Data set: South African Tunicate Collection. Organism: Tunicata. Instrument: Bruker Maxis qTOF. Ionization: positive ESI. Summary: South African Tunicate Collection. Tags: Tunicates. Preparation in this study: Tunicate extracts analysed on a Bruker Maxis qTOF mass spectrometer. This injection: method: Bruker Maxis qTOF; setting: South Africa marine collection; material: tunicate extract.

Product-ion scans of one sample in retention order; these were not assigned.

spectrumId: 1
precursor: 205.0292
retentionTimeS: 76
mz: [101.0172, 102.9949, 121.0112, 127.0982, 145.0070, 163.0200, 164.0222, 172.9751, 181.0294, 183.0347]
relInt: [1065, 1021, 911, 680, 5234, 9999, 757, 746, 2634, 900]

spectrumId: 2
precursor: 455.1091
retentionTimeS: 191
mz: [111.1215, 134.0463, 163.0729, 177.0911, 209.0612, 210.0627, 211.0590, 419.1306, 420.1342, 421.1304]
relInt: [430, 483, 2685, 1861, 9999, 1074, 543, 5458, 1241, 632]

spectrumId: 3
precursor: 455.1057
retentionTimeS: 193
mz: [150.0668, 163.0754, 209.0624, 210.0623, 211.0535, 419.1295, 420.1319, 421.1284, 440.2033]
relInt: [782, 2934, 9999, 1213, 861, 4482, 1310, 1450, 589]

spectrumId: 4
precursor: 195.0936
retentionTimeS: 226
mz: [175.0241, 178.0691, 179.1033, 193.0867, 193.1637, 195.0928]
relInt: [579, 1095, 460, 718, 773, 9999]

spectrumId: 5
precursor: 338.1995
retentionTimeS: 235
mz: [138.0652, 181.1046, 193.1292, 213.0418, 238.1599, 284.0039, 293.1735, 294.1785, 314.0378, 334.4041]
relInt: [2963, 2259, 2148, 2297, 2148, 2518, 9999, 2481, 2148, 2185]

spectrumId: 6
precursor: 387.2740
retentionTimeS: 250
mz: [134.0310, 167.1014, 178.1202, 178.1508, 179.1199, 205.1324, 206.1345, 207.1316, 221.1349, 224.1469]
relInt: [137, 146, 1096, 141, 199, 9999, 1086, 199, 144, 144]

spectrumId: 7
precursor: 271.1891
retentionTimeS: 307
mz: [141.0300, 158.1522, 164.0716, 185.9245, 212.1646, 213.1680, 214.1772, 244.1300, 269.1801, 271.1886]
relInt: [665, 992, 643, 981, 4863, 1406, 872, 643, 774, 9999]

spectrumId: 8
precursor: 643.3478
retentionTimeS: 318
mz: [207.0354, 333.1676, 333.2778, 334.1710, 335.1750, 337.1922, 373.1582, 485.2877, 637.4349, 641.3666]
relInt: [839, 9999, 826, 2710, 878, 1200, 555, 761, 787, 542]

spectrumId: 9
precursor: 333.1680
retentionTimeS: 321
mz: [120.0203, 147.0843, 149.0602, 163.1128, 225.0529, 227.1372, 271.1324, 293.0947, 308.9239, 333.1689]
relInt: [624, 843, 1610, 1084, 646, 624, 635, 1194, 646, 9999]

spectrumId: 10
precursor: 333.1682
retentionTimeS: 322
mz: [118.9442, 147.0831, 149.0626, 183.1415, 186.8811, 201.1372, 217.0900, 222.9009, 256.0550, 333.1670]
relInt: [527, 1230, 814, 500, 546, 573, 897, 648, 583, 9999]

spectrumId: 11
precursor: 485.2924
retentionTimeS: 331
mz: [245.1170, 265.1470, 337.2519, 412.2840, 449.3212, 466.3124, 467.3225, 468.3308, 470.2939, 485.2888]
relInt: [3347, 3215, 6293, 9999, 3794, 6562, 5224, 3215, 4909, 4284]

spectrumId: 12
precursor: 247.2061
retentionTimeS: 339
mz: [115.0209, 123.0787, 136.0909, 163.0260, 177.0637, 189.1297, 194.2004, 215.1439, 216.1300, 247.2076]
relInt: [1258, 823, 1415, 583, 583, 601, 759, 712, 592, 9999]

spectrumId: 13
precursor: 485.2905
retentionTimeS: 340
mz: [337.2540, 412.2859, 413.2641, 430.2961, 431.2953, 448.3048, 466.3184, 467.3201, 470.2861, 485.2896]
relInt: [4787, 5336, 3789, 5141, 2900, 5297, 9999, 3083, 2832, 4648]

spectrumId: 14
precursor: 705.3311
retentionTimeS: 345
mz: [261.0783, 279.0910, 297.1027, 357.0934, 393.1133, 483.2056, 484.2090, 541.1621, 597.2285, 653.2869]
relInt: [4362, 4985, 2895, 1844, 3388, 9999, 2435, 2153, 2812, 3291]

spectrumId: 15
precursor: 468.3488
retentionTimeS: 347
mz: [209.1342, 245.1162, 246.1195, 247.1236, 333.1649, 413.2976, 448.2977, 459.3464, 459.8407, 468.3492]
relInt: [1326, 9999, 2456, 1511, 1348, 1239, 1022, 2619, 1380, 2966]

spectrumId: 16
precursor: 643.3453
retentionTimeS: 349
mz: [149.0592, 293.1844, 330.1610, 331.1573, 333.1682, 334.1701, 335.1808, 337.1020, 338.1050, 351.1711]
relInt: [550, 537, 414, 661, 9999, 1778, 828, 2829, 438, 402]

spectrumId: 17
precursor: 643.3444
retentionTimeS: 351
mz: [194.1256, 331.1916, 333.1673, 334.1705, 335.1796, 336.1581, 337.1047, 337.1667, 349.1633, 571.2499]
relInt: [477, 447, 9999, 2214, 1114, 454, 2676, 894, 462, 521]

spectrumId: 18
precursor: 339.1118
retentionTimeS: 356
mz: [167.1040, 193.0825, 218.1787, 293.1716, 301.0798, 305.2088, 337.1067, 337.1974, 339.1108]
relInt: [499, 669, 646, 612, 941, 488, 9999, 3606, 555]

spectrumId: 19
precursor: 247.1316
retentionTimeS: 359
mz: [137.0688, 149.0969, 157.0534, 213.0506, 214.1464, 245.1183, 245.1401, 245.1950, 245.2314, 247.1322]
relInt: [2013, 1756, 1981, 1821, 1916, 2524, 1565, 1789, 1885, 9999]

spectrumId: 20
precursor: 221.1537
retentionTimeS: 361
mz: [103.0570, 135.0460, 149.0242, 150.0370, 161.0924, 177.0542, 179.1082, 219.1013, 219.1423, 221.1544]
relInt: [850, 837, 9999, 969, 1089, 3664, 1938, 1036, 1368, 1899]

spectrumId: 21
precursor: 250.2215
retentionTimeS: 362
mz: [136.0909, 147.1166, 149.0933, 151.1140, 152.1123, 161.0940, 189.0905, 195.1370, 221.0136, 250.2231]
relInt: [9552, 3901, 3852, 7003, 4100, 3501, 4450, 3501, 3201, 9999]

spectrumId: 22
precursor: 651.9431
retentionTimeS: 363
mz: [129.1015, 333.1615, 335.1855, 337.1053, 338.1068, 373.1967, 436.2919, 521.4294, 531.4279, 651.9448]
relInt: [1073, 1256, 2048, 9999, 2463, 1012, 1439, 939, 927, 3342]

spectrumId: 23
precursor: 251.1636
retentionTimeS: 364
mz: [123.0790, 195.0716, 205.0200, 230.0780, 231.1749, 235.0946, 249.1217, 249.1516, 249.1861, 249.2216]
relInt: [1088, 929, 952, 760, 1542, 1825, 760, 964, 793, 9999]

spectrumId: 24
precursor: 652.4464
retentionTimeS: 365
mz: [333.1650, 335.1788, 336.1730, 337.1053, 337.1968, 338.1089, 339.1104, 340.2479, 632.3594, 652.4463]
relInt: [859, 1032, 1063, 9999, 761, 2012, 889, 874, 844, 1764]

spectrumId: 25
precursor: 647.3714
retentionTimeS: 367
mz: [333.1680, 334.1727, 335.1832, 336.1876, 337.1036, 337.1835, 338.1068, 339.1082, 644.9255, 645.4254]
relInt: [9921, 4907, 9574, 1535, 9999, 896, 2235, 939, 1288, 2201]

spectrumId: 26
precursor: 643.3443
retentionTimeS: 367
mz: [129.1081, 295.1960, 311.1808, 317.1713, 333.1674, 334.1683, 335.1806, 337.1046, 488.8488, 639.9346]
relInt: [643, 540, 540, 568, 9999, 1902, 4357, 2571, 417, 554]

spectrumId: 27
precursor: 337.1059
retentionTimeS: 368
mz: [117.9875, 135.1154, 161.0941, 233.0633, 293.1699, 297.1605, 301.1472, 335.1822, 335.2926, 337.1058]
relInt: [363, 363, 327, 374, 612, 351, 363, 4060, 820, 9999]

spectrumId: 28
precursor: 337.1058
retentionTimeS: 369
mz: [137.0665, 177.0521, 277.1389, 291.1401, 293.1681, 321.2438, 335.1803, 335.2529, 335.2967, 337.1051]
relInt: [288, 279, 226, 274, 649, 413, 2433, 250, 721, 9999]

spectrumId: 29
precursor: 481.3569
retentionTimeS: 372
mz: [386.8002, 390.3391, 433.3867, 446.3979, 447.4013, 464.4104, 473.3611, 473.8611, 474.3706, 481.3564]
relInt: [540, 989, 552, 807, 941, 534, 704, 723, 565, 9999]

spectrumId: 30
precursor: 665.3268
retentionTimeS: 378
mz: [299.0878, 333.0674, 333.1641, 334.1684, 355.1519, 356.1513, 357.1610, 367.1360, 645.3272, 665.3281]
relInt: [1925, 1132, 4213, 956, 9999, 2113, 1484, 868, 994, 1321]

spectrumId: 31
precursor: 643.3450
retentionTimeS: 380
mz: [129.1017, 149.0605, 277.1044, 331.1520, 333.1688, 334.1712, 335.1781, 337.1047, 436.2914, 507.4183]
relInt: [200, 192, 440, 303, 9999, 1991, 632, 1468, 224, 210]

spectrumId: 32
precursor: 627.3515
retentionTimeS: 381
mz: [149.0600, 277.1003, 281.9768, 317.1725, 332.1208, 333.1685, 334.1712, 335.1809, 337.1064, 435.5298]
relInt: [976, 561, 524, 2612, 515, 9999, 2522, 1600, 2142, 533]

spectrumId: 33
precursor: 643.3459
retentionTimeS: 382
mz: [242.1910, 277.1038, 331.1599, 333.1684, 334.1704, 335.1778, 337.1054, 338.1103, 436.2883, 507.4162]
relInt: [341, 387, 713, 9999, 2118, 1078, 4289, 710, 357, 545]

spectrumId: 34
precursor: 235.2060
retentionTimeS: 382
mz: [122.0960, 123.0850, 124.0763, 126.0899, 134.0957, 217.1629, 220.2069, 233.1173, 233.1871, 235.2063]
relInt: [2778, 3025, 2314, 2964, 2376, 4043, 3828, 2746, 2993, 9999]

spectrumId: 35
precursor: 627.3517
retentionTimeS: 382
mz: [277.1792, 315.1552, 316.1543, 317.1729, 333.0896, 333.1675, 334.1707, 335.1836, 337.1069, 338.1099]
relInt: [911, 2539, 1225, 1507, 944, 9999, 2571, 1605, 4675, 1572]

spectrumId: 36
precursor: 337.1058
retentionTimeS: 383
mz: [100.0808, 133.8470, 142.0157, 258.1281, 292.1765, 293.1749, 319.2076, 335.1761, 335.2917, 337.1056]
relInt: [214, 225, 211, 271, 228, 608, 190, 1117, 481, 9999]

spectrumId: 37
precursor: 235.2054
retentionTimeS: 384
mz: [122.0959, 124.0767, 126.0908, 159.0036, 192.1712, 215.1431, 233.0840, 233.1592, 233.1880, 235.2060]
relInt: [2239, 1985, 2519, 1654, 2086, 1603, 2646, 1705, 2036, 9999]

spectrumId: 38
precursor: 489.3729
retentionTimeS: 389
mz: [129.1013, 291.1589, 391.3388, 429.3181, 446.3954, 474.3943, 481.3662, 481.8822, 487.3230, 489.3734]
relInt: [1204, 1078, 1284, 1188, 1918, 1141, 1457, 1965, 1457, 9999]

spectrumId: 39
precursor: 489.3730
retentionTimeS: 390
mz: [129.1027, 261.1822, 378.3387, 379.3349, 444.3736, 446.4031, 453.3524, 475.4429, 481.3438, 489.3708]
relInt: [1139, 763, 786, 729, 911, 729, 877, 1093, 843, 9999]

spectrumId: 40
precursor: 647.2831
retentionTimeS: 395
mz: [129.1039, 317.1675, 333.1667, 337.1060, 338.1111, 339.1129, 339.2485, 349.1127, 355.1401, 645.3039]
relInt: [883, 731, 895, 9999, 1189, 515, 538, 561, 538, 589]

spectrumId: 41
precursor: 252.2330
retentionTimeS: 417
mz: [108.0787, 137.1203, 139.1186, 159.1190, 178.1665, 206.1947, 220.2082, 235.1670, 250.2233, 252.2330]
relInt: [825, 871, 796, 909, 881, 740, 825, 740, 1537, 9999]

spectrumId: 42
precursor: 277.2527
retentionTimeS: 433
mz: [93.8903, 136.0848, 149.0226, 161.0979, 221.1238, 224.1288, 235.1344, 275.2060, 275.2381, 277.2537]
relInt: [762, 1054, 1099, 751, 1626, 1188, 673, 908, 706, 9999]

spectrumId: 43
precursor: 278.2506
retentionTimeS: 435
mz: [149.0219, 163.0741, 175.1147, 201.0460, 221.1195, 224.1293, 261.2268, 276.2103, 276.2636, 278.2502]
relInt: [3804, 2672, 2421, 2547, 4935, 7795, 2672, 2547, 3239, 9999]

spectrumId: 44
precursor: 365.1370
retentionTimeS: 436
mz: [157.0781, 159.0861, 235.1422, 240.1681, 279.1681, 324.1873, 350.8766, 354.1775, 363.2234, 365.1363]
relInt: [856, 756, 842, 884, 842, 813, 842, 1483, 927, 9999]

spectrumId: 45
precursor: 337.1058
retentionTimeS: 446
mz: [121.0991, 176.1193, 200.0135, 209.1900, 320.2897, 321.2970, 335.1747, 335.2215, 335.2886, 337.1058]
relInt: [737, 624, 632, 762, 650, 624, 667, 780, 702, 9999]

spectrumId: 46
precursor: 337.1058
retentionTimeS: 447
mz: [110.0944, 127.0782, 172.1236, 184.0733, 263.1173, 293.1773, 335.1269, 335.1822, 335.2677, 337.1057]
relInt: [670, 1146, 638, 659, 778, 702, 919, 2173, 919, 9999]

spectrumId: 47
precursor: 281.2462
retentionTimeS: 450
mz: [149.0237, 150.0267, 223.2070, 242.1790, 261.2223, 263.2384, 265.1437, 279.1944, 279.2341, 281.2458]
relInt: [9999, 2196, 1178, 870, 937, 937, 1218, 1326, 1727, 6371]

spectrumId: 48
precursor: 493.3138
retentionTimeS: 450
mz: [184.0730, 235.1700, 236.1709, 249.1841, 257.1527, 258.1055, 258.1576, 275.1626, 281.2442, 493.3151]
relInt: [3249, 6215, 1687, 1214, 6240, 982, 1366, 2455, 1295, 9999]

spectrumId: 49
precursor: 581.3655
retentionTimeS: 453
mz: [244.1268, 299.1581, 300.1607, 301.1441, 303.1957, 309.2374, 335.1250, 335.1505, 337.1023, 581.3670]
relInt: [555, 584, 1189, 2160, 723, 730, 642, 701, 898, 9999]

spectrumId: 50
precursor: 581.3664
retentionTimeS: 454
mz: [299.1586, 301.1418, 301.1740, 303.1521, 303.1953, 303.2289, 305.1680, 305.2144, 365.1407, 581.3663]
relInt: [853, 1359, 497, 401, 438, 1058, 493, 355, 365, 9999]

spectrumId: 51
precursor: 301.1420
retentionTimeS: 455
mz: [102.0222, 157.1062, 164.0361, 176.1550, 245.1164, 260.1879, 272.2609, 282.2749, 299.1634, 301.1440]
relInt: [528, 674, 425, 425, 711, 814, 425, 572, 9999, 8710]

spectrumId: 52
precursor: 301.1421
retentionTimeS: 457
mz: [123.1166, 179.1809, 189.1321, 210.0692, 259.1714, 282.2732, 291.2118, 299.1633, 299.2025, 301.1410]
relInt: [561, 330, 330, 309, 428, 757, 428, 2510, 554, 9999]

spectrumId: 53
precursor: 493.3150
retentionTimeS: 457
mz: [104.1082, 124.9995, 170.0867, 184.0746, 185.0756, 281.2448, 301.1353, 302.1400, 342.2621, 493.3138]
relInt: [476, 328, 323, 2849, 471, 395, 571, 323, 333, 9999]

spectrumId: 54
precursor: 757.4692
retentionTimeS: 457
mz: [184.0733, 361.2383, 476.3047, 497.1694, 757.4714]
relInt: [998, 948, 543, 821, 9999]

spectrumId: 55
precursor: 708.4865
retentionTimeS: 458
mz: [184.0693, 234.1931, 365.0814, 365.1376, 366.2831, 375.7024, 652.2407, 660.4539, 691.4708, 708.4894]
relInt: [3088, 3354, 1980, 5502, 2080, 2047, 2348, 2147, 2820, 9999]

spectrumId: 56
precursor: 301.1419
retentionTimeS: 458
mz: [177.1006, 201.1258, 203.0710, 203.1419, 236.9644, 240.2346, 267.1193, 282.2771, 299.1609, 301.1412]
relInt: [534, 552, 880, 833, 534, 478, 543, 646, 3154, 9999]

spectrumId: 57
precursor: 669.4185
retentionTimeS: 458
mz: [233.1920, 331.1728, 337.1191, 365.1384, 391.1833, 393.2031, 408.2375, 649.4571, 666.4747, 669.4185]
relInt: [134, 177, 124, 386, 144, 124, 146, 151, 265, 9999]

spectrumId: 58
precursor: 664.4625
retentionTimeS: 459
mz: [133.0878, 147.0788, 165.0961, 233.1871, 275.1190, 277.2113, 337.1037, 365.1340, 368.1690, 664.4630]
relInt: [1276, 1539, 1400, 1104, 1477, 1555, 1601, 1104, 1400, 9999]

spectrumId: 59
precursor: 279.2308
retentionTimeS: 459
mz: [121.0269, 149.0231, 150.0253, 168.0315, 219.2048, 222.1876, 248.2422, 263.2370, 277.2550, 279.2284]
relInt: [1324, 9999, 1608, 586, 655, 605, 561, 561, 1741, 1532]

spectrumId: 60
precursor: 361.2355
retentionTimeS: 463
mz: [105.0351, 122.1036, 163.0751, 164.0773, 274.1274, 301.1396, 326.9870, 341.7177, 348.1816, 361.2355]
relInt: [1374, 970, 7104, 1564, 822, 1428, 862, 903, 849, 9999]

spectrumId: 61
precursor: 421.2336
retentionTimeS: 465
mz: [146.9808, 184.0766, 203.0535, 221.0558, 322.1427, 331.1862, 403.3302, 406.2632, 419.1736, 421.2339]
relInt: [810, 597, 425, 597, 717, 452, 445, 525, 684, 9999]

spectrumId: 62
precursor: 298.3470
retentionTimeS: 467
mz: [135.1198, 158.1919, 179.0911, 187.0775, 258.2521, 259.1734, 267.2102, 277.6979, 296.2576, 298.3429]
relInt: [1748, 2287, 1645, 1516, 2082, 1543, 1645, 1645, 2031, 9999]

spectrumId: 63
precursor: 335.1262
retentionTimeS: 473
mz: [150.0744, 161.1373, 233.2080, 265.1373, 311.1092, 313.1717, 318.2224, 333.1665, 333.2407, 335.1259]
relInt: [503, 463, 471, 487, 641, 471, 487, 3684, 649, 9999]

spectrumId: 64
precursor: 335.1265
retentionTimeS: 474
mz: [121.0685, 130.1614, 139.1514, 150.0598, 170.9774, 217.1224, 293.1711, 306.0959, 333.1683, 335.1275]
relInt: [782, 491, 590, 713, 506, 483, 652, 475, 2147, 9999]

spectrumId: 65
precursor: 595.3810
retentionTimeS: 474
mz: [285.2039, 301.1446, 302.1490, 315.1904, 315.2325, 317.2053, 319.2233, 335.1301, 336.1324, 595.3802]
relInt: [952, 2123, 919, 1028, 1466, 952, 1258, 2385, 1367, 9999]

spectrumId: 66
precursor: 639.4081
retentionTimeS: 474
mz: [149.0650, 184.0749, 301.1428, 337.1012, 365.1371, 417.2237, 440.2534, 584.0074, 636.4194, 639.4083]
relInt: [629, 889, 689, 829, 2707, 889, 799, 640, 709, 9999]

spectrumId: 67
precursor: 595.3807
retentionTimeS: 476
mz: [184.0719, 285.0712, 301.1447, 302.1451, 317.2442, 321.2531, 333.1645, 338.1062, 407.1902, 595.3813]
relInt: [662, 594, 1527, 534, 767, 956, 745, 609, 489, 9999]

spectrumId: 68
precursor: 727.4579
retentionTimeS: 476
mz: [116.0449, 184.0752, 337.1053, 369.7168, 385.1828, 419.1862, 469.2889, 487.2509, 567.3690, 727.4608]
relInt: [629, 538, 1025, 731, 822, 599, 579, 619, 609, 9999]

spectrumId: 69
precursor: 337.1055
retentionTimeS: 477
mz: [133.0681, 151.1221, 213.2221, 249.1459, 273.2096, 285.1651, 293.1785, 335.1234, 335.1759, 337.1034]
relInt: [596, 533, 607, 784, 795, 607, 826, 1140, 952, 9999]

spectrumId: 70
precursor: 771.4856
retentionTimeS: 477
mz: [184.0731, 333.1780, 453.1813, 495.2104, 508.3864, 759.9605, 767.5346, 771.4851]
relInt: [2136, 565, 540, 515, 716, 779, 666, 9999]

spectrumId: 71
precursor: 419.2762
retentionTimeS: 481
mz: [108.0257, 113.0923, 209.1897, 210.1941, 227.2016, 239.1617, 342.2692, 381.2144, 417.2089, 419.2769]
relInt: [607, 596, 7968, 795, 1255, 920, 649, 513, 784, 9999]

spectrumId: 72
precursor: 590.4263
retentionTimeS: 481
mz: [283.2249, 293.1731, 301.1404, 302.1431, 315.2021, 331.2202, 333.1657, 573.3982, 574.4000, 590.4236]
relInt: [2125, 2281, 3874, 2156, 2812, 2063, 4311, 7001, 3374, 9999]

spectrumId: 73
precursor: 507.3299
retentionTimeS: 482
mz: [104.1079, 142.0610, 184.0772, 209.1918, 283.2190, 301.1408, 302.1442, 381.1872, 421.2191, 507.3295]
relInt: [307, 250, 375, 250, 198, 1647, 377, 296, 220, 9999]

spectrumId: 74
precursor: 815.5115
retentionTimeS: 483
mz: [111.1130, 184.0760, 419.1839, 421.2003, 504.2553, 811.5492, 815.5150]
relInt: [759, 1169, 746, 597, 535, 572, 9999]

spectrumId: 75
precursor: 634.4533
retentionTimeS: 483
mz: [184.0734, 247.2087, 291.2372, 301.1527, 333.1949, 337.1041, 491.2817, 617.4363, 618.4246, 634.4500]
relInt: [2492, 4509, 2492, 2966, 2167, 2998, 2403, 2759, 3235, 9999]

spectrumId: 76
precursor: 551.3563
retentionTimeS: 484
mz: [170.0890, 186.0870, 209.1911, 287.1457, 293.1671, 301.1396, 425.2191, 465.2516, 531.3773, 551.3546]
relInt: [193, 338, 208, 175, 173, 399, 289, 430, 213, 9999]

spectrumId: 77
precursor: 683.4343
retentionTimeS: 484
mz: [337.1104, 375.2516, 376.2572, 401.2190, 579.6270, 597.3251, 606.7894, 679.4868, 680.4935, 683.4323]
relInt: [197, 206, 215, 289, 215, 212, 188, 252, 191, 9999]

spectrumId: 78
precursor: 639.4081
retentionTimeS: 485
mz: [363.7676, 369.2349, 375.2494, 387.1836, 403.2706, 553.2958, 554.2977, 581.3238, 619.4370, 639.4086]
relInt: [130, 152, 128, 116, 173, 147, 163, 123, 116, 9999]

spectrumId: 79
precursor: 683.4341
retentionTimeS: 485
mz: [337.1044, 345.7145, 365.1384, 375.2627, 376.1959, 402.7356, 489.7825, 632.4771, 680.4873, 683.4332]
relInt: [181, 167, 200, 173, 159, 170, 173, 192, 284, 9999]

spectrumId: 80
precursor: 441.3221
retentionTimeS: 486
mz: [121.0643, 209.1884, 231.1724, 232.1759, 233.1870, 249.1819, 250.1871, 291.2282, 315.1828, 441.3239]
relInt: [582, 745, 9999, 2624, 600, 1146, 643, 582, 1333, 600]

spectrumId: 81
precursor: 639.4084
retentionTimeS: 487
mz: [184.0742, 337.9820, 375.2005, 375.3200, 513.2649, 519.0089, 527.7992, 553.3004, 554.2995, 639.4080]
relInt: [126, 122, 200, 124, 184, 151, 126, 141, 167, 9999]

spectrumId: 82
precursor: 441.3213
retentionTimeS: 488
mz: [209.1134, 209.1905, 231.1729, 232.1764, 235.2104, 249.1805, 250.1871, 291.2284, 315.1807, 316.1871]
relInt: [659, 1105, 9999, 2196, 405, 2793, 555, 640, 1114, 494]

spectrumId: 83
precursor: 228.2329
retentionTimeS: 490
mz: [151.0415, 170.0866, 172.1675, 191.1795, 205.1141, 209.1564, 210.1693, 221.1350, 226.1882, 228.2331]
relInt: [898, 617, 627, 1288, 736, 898, 693, 627, 866, 9999]

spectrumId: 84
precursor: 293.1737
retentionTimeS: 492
mz: [99.0441, 122.0964, 181.0492, 220.2039, 234.2242, 237.1111, 238.2148, 262.2537, 291.2293, 293.1734]
relInt: [468, 508, 756, 490, 468, 398, 482, 424, 795, 9999]

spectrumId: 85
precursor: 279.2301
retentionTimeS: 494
mz: [136.0926, 149.0235, 150.0278, 181.1116, 223.2051, 261.2173, 263.2492, 277.2149, 277.2515, 279.2323]
relInt: [943, 9999, 1568, 1136, 5229, 977, 977, 1500, 2147, 2546]

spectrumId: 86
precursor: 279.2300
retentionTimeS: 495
mz: [149.0229, 163.1478, 167.0395, 193.1982, 223.2054, 261.2218, 263.2336, 277.2139, 277.2529, 279.2319]
relInt: [9999, 795, 845, 820, 1875, 762, 1046, 2159, 2268, 2092]

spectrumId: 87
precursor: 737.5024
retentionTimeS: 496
mz: [111.9845, 333.1762, 351.1662, 395.1942, 401.2337, 419.1771, 453.2667, 510.7315, 613.8544, 737.5040]
relInt: [601, 622, 684, 622, 695, 777, 798, 611, 622, 9999]

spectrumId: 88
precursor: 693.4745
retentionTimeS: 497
mz: [184.0723, 218.0873, 221.0342, 341.2593, 357.2271, 374.2422, 377.1849, 401.2265, 690.5134, 693.4754]
relInt: [778, 561, 561, 877, 670, 650, 473, 512, 493, 9999]

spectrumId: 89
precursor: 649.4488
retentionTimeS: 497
mz: [184.0737, 264.2343, 319.2186, 337.1048, 337.1558, 337.1904, 338.1081, 385.2345, 646.4117, 649.4490]
relInt: [863, 542, 523, 1827, 505, 478, 1166, 588, 523, 9999]

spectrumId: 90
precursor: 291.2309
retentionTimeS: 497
mz: [126.0898, 149.0252, 149.0964, 181.1128, 184.9781, 231.1730, 259.1687, 275.1710, 289.2157, 291.2289]
relInt: [3513, 4279, 4189, 2883, 3242, 3242, 4865, 5087, 5136, 9999]

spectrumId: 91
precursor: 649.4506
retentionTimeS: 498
mz: [223.2193, 333.1832, 335.1828, 337.1060, 341.2628, 343.2169, 362.1833, 517.5906, 647.3879, 649.4490]
relInt: [569, 759, 832, 1444, 716, 548, 664, 664, 759, 9999]

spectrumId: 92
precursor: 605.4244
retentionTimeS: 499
mz: [144.0833, 195.2159, 284.2712, 297.2441, 301.1408, 318.2492, 323.2525, 331.2234, 333.1681, 605.4232]
relInt: [506, 632, 464, 1830, 801, 489, 716, 531, 1282, 9999]

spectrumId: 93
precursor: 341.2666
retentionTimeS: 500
mz: [135.0806, 163.0772, 173.1372, 265.2487, 321.2131, 321.2873, 339.1116, 339.1870, 339.2930, 341.2673]
relInt: [593, 695, 539, 545, 413, 395, 569, 533, 737, 9999]

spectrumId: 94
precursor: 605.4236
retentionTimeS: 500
mz: [297.2401, 298.2413, 309.2748, 313.2189, 317.1636, 321.2363, 323.2540, 333.1671, 337.1111, 605.4225]
relInt: [1210, 809, 668, 725, 823, 879, 648, 1084, 739, 9999]

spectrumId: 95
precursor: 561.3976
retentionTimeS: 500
mz: [184.0812, 202.1510, 297.2396, 299.1658, 325.1701, 337.1010, 398.1942, 403.2369, 440.2904, 561.3956]
relInt: [394, 275, 1338, 440, 417, 467, 311, 499, 311, 9999]

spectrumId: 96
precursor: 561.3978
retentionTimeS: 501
mz: [223.2059, 273.1896, 275.2550, 287.1801, 297.2414, 298.2444, 328.2791, 337.1024, 478.0402, 561.3978]
relInt: [517, 374, 428, 363, 1064, 511, 392, 487, 369, 9999]

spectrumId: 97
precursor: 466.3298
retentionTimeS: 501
mz: [243.1761, 245.1889, 246.1903, 263.2008, 294.3175, 312.3165, 425.2980, 463.3089, 464.3027, 466.3290]
relInt: [677, 9999, 1555, 828, 1371, 828, 1062, 2198, 2057, 4348]

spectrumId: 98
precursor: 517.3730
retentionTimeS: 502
mz: [195.0062, 223.0970, 293.2408, 294.2791, 295.2210, 297.2410, 298.2399, 390.3047, 488.3093, 517.3698]
relInt: [463, 506, 856, 614, 431, 9091, 1217, 420, 603, 9999]

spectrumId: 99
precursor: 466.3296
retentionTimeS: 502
mz: [243.1771, 245.1192, 245.1887, 246.1926, 263.1993, 264.2014, 294.3152, 312.3303, 448.3172, 466.3269]
relInt: [395, 244, 9999, 1461, 876, 319, 607, 397, 261, 1542]

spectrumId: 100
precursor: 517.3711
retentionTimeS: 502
mz: [223.2066, 246.1850, 292.2605, 293.2082, 293.2448, 294.2763, 297.2399, 298.2454, 499.3635, 517.3714]
relInt: [1438, 404, 699, 463, 975, 852, 9999, 1088, 512, 7519]
